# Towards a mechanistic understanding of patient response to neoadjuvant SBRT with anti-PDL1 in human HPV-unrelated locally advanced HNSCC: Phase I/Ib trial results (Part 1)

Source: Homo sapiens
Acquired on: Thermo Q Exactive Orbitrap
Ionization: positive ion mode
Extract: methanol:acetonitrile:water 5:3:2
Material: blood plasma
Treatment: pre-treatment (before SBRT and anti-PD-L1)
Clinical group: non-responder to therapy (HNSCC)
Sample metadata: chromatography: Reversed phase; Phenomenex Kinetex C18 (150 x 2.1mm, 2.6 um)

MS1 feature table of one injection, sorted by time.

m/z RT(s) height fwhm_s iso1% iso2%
225.196 127 4.8e4 7 16 21
295.190 127 2.9e4 3 - -
488.300 127 9.6e3 2 - -
153.139 127 9.4e3 9 - -
249.206 127 8.2e3 3 - -
103.956 127 8.1e3 4 - -
135.117 127 5.7e3 4 - -
702.212 127 5.6e3 5 - -
372.311 127 7.0e4 2 27 -
172.169 127 4.4e4 4 - -
282.279 127 3.2e4 5 23 -
379.201 127 2.0e4 3 - -
240.196 127 1.8e4 3 - -
820.524 127 8.3e3 7 - -
795.572 127 7.8e3 9 - -
342.337 127 6.7e3 8 - -
750.542 127 6.7e3 6 - -
242.925 127 5.0e3 2 - -
304.300 128 9.9e4 4 24 -
453.167 128 3.5e4 5 - -
438.196 128 1.4e4 5 - -
213.196 128 8.3e3 3 - -
263.081 128 7.9e3 2 - -
357.279 128 7.6e3 2 - -
179.106 128 1.0e4 2 - -
201.185 128 1.0e4 4 - -
160.133 128 5.3e3 6 - -
212.201 130 1.4e5 3 17 -
437.193 130 5.0e4 6 - -
161.132 130 3.5e4 2 - -
281.138 130 3.1e4 6 - -
398.326 130 2.9e4 3 - -
585.270 130 1.6e4 3 - -
299.149 130 1.1e4 5 - -
258.279 130 1.1e4 4 - -
296.295 130 1.0e4 7 - -
293.211 130 7.8e3 5 - -
256.300 130 1.7e5 3 19 -
530.233 130 2.4e4 3 - -
621.276 130 2.1e4 2 45 -
